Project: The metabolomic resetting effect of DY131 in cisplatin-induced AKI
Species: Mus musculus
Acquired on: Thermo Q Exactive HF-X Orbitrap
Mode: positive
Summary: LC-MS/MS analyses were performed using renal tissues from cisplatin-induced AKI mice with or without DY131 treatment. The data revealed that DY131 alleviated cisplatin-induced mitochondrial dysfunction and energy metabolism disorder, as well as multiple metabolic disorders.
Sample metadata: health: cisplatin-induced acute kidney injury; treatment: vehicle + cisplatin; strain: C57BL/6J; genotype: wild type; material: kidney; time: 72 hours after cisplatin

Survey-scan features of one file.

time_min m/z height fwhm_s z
5.70 419.3 2.3e4 25 -
5.72 147.0 4.0e5 4 -
5.72 247.1 1.0e5 4 -
5.72 189.1 9.7e4 4 -
5.72 155.1 6.5e4 5 -
5.72 199.0 6.0e4 27 -
5.72 310.1 4.7e4 27 -
5.72 236.1 4.2e4 7 -
5.72 298.8 3.1e4 8 -
5.72 292.0 2.9e4 6 -
5.73 208.2 2.1e5 23 1
5.73 188.1 1.2e5 8 -
5.73 191.1 9.3e4 4 -
5.73 166.1 5.1e4 29 -
5.73 259.1 4.3e4 8 -
5.73 81.0 3.5e4 7 -
5.73 536.2 2.6e4 24 -
5.75 241.1 1.8e5 5 -
5.75 139.1 4.4e4 27 -
5.76 158.1 1.2e5 7 -
5.76 146.1 9.9e4 5 -
5.76 225.2 5.5e4 6 -
5.76 152.1 4.4e4 7 -
5.78 165.1 4.1e5 30 -
5.78 157.1 4.0e5 7 -
5.78 200.0 1.3e4 4 -
5.79 270.2 9.3e4 6 -
5.79 197.1 4.0e4 5 -
5.79 290.1 3.6e4 8 -
5.79 375.1 3.4e4 6 -
5.79 142.1 2.7e4 12 -
5.81 348.0 2.0e4 5 -
5.84 268.1 2.0e5 5 1
5.84 177.2 1.2e5 5 -
5.84 206.1 1.2e5 21 -
5.84 325.1 2.1e4 6 -
5.86 98.1 2.2e5 6 -
5.86 150.6 4.7e4 4 -
5.86 236.1 3.5e4 8 -
5.86 196.1 2.5e4 14 -
5.87 159.2 1.6e5 4 -
5.89 201.1 3.9e5 3 1
5.89 100.1 1.3e5 28 -
5.89 257.1 1.0e5 7 -
5.89 169.3 5.0e4 4 -
5.90 228.1 1.6e5 4 -
5.90 117.1 1.4e5 6 -
5.90 256.1 1.3e5 12 -
5.90 200.1 1.2e5 4 -
5.90 267.1 7.4e4 5 -
5.92 132.9 4.9e4 4 -
5.94 187.1 3.6e5 4 -
5.94 186.1 3.5e5 6 -
5.94 241.1 1.6e5 6 -
5.94 207.1 9.1e4 8 -
5.95 97.1 1.9e5 15 -
5.95 168.1 1.1e5 13 -
5.95 145.1 9.0e4 15 -
5.95 95.1 7.4e4 14 -
5.95 281.1 3.3e4 15 -
5.95 279.0 1.8e4 10 -
5.95 181.2 1.6e4 6 -
5.95 322.2 1.3e4 8 -
5.95 312.2 1.1e4 10 -
5.97 87.1 2.2e5 7 -
5.97 124.1 1.5e5 13 -
5.97 301.2 2.7e4 6 -
5.97 74.1 2.6e4 19 -
5.97 327.2 1.3e4 7 -
5.98 176.1 7.2e4 5 -
5.98 140.1 6.7e4 15 -
5.98 88.1 5.4e4 29 -
6.00 178.1 1.9e5 5 -
6.00 243.1 1.5e5 6 -
6.00 81.0 4.3e4 6 -
6.00 219.1 2.0e4 6 -
6.00 232.1 1.3e4 6 -
6.01 129.1 1.9e5 6 -
6.01 101.1 1.5e5 16 -
6.01 242.1 5.4e4 7 -
6.01 225.2 3.8e4 4 -
6.01 233.9 2.4e4 8 -
6.03 112.1 2.5e5 15 -
6.03 229.2 2.4e5 15 -
6.03 141.1 2.3e5 26 -
6.03 83.1 1.7e5 20 -
6.03 241.2 1.7e5 6 -
6.03 182.1 1.7e5 6 1
6.03 143.1 1.2e5 10 -
6.03 125.1 1.1e5 26 -
6.03 161.0 1.0e5 8 -
6.03 189.1 7.4e4 5 -
6.03 194.2 5.6e4 14 -
6.03 288.2 5.6e4 11 -
6.03 432.2 4.7e4 4 -
6.03 197.1 2.0e4 11 -
6.05 190.1 3.2e5 7 1
6.05 128.1 2.5e5 17 -
6.05 290.2 1.1e5 4 -
6.05 211.0 3.6e4 10 -
6.05 308.2 1.4e4 8 -
6.05 210.1 1.3e4 6 -
6.06 198.1 3.9e5 7 -
6.06 87.0 2.5e5 10 -
6.06 92.0 6.8e4 4 -
6.06 113.1 6.5e4 15 -
6.06 273.1 5.2e4 5 -
6.06 337.1 3.9e4 5 -
6.06 335.1 3.3e4 5 -
6.06 310.2 2.7e4 15 -
6.06 238.2 1.9e4 11 -
6.08 103.1 3.4e5 6 -
6.08 316.2 3.4e5 4 -
6.08 289.2 1.1e5 5 -
6.08 300.1 4.1e4 4 -
6.08 402.1 3.3e4 10 -
6.08 142.1 2.3e4 13 -
6.08 386.1 1.9e4 5 -
6.09 148.1 3.6e5 15 -
6.09 203.1 2.0e5 5 -
6.09 241.1 1.9e5 4 -
6.09 215.1 1.1e5 6 -
6.09 226.2 8.9e4 15 -
6.09 96.0 6.5e4 27 -
6.09 259.1 5.9e4 4 -
6.09 237.2 5.6e4 13 -
6.09 108.1 5.6e4 26 -
6.09 223.0 5.6e4 8 -
6.09 224.1 4.6e4 6 -
6.09 180.1 2.0e4 14 -
6.09 294.1 1.9e4 9 -
6.11 214.1 1.2e5 4 -
6.11 213.1 8.3e4 9 -
6.11 94.1 6.0e4 28 -
6.11 153.1 5.9e4 6 -
6.11 359.1 4.8e4 6 -
6.13 122.1 4.2e5 10 -
6.13 291.0 2.1e5 3 -
6.13 86.1 1.0e5 30 -
6.19 517.0 4.0e5 4 -
6.19 285.0 3.9e5 7 -
6.19 322.0 3.4e5 6 -
6.19 541.0 2.3e5 4 -
6.19 623.0 1.8e5 4 -
6.19 131.0 1.5e5 9 -
6.22 294.9 2.7e5 4 -
6.22 345.0 2.3e5 3 -
6.23 380.9 3.2e5 3 -
6.23 340.9 2.5e5 4 -
6.23 422.9 2.2e5 5 -
6.25 103.0 3.3e5 5 -
6.25 246.0 1.9e5 4 -
6.26 265.1 8.7e4 6 -
6.28 233.1 2.9e5 3 -
6.28 94.1 7.0e4 20 -
6.28 153.1 6.3e4 7 -
6.29 245.1 2.1e5 5 -
6.29 250.1 4.0e4 4 -
6.31 74.1 5.9e4 12 -
6.31 382.2 3.5e4 6 -
6.32 108.1 2.0e5 8 -
6.32 178.1 8.9e4 8 -
6.32 237.2 5.1e4 6 -
6.34 141.1 1.8e5 21 -
6.36 137.1 1.4e5 17 -
6.36 251.1 1.1e5 4 -
6.36 226.2 8.6e4 8 -
6.36 266.1 8.0e4 4 -
6.36 273.0 7.8e4 4 -
6.36 85.1 6.8e4 5 -
6.36 140.1 6.7e4 23 -
6.36 234.1 6.2e4 5 -
6.36 194.1 5.1e4 12 -
6.37 83.1 3.7e5 8 -
6.37 199.1 1.5e5 6 1
6.37 127.1 1.0e5 20 -
6.37 155.1 5.5e4 25 -
6.37 159.1 5.1e4 15 -
6.39 208.2 2.3e5 14 -
6.39 143.1 1.4e5 6 -
6.39 380.2 1.4e5 6 -
6.39 212.1 8.4e4 5 -
6.39 267.1 6.4e4 5 -
6.39 173.1 5.4e4 12 -
6.39 566.2 4.1e4 12 -
6.39 223.0 3.0e4 13 -
6.39 289.2 1.9e4 7 -
6.40 367.1 2.2e5 5 -
6.40 197.1 2.2e5 8 -
6.40 243.1 1.5e5 6 -
6.40 139.1 9.6e4 4 -
6.40 124.1 8.4e4 22 -
6.40 119.1 6.5e4 6 -
6.40 98.1 5.5e4 26 -
6.40 236.1 4.0e4 11 -
6.40 115.1 3.9e4 16 -
6.40 183.1 3.0e4 12 -
6.40 82.0 2.5e4 6 -
6.42 76.0 2.9e5 7 -
6.42 278.1 2.6e5 7 -
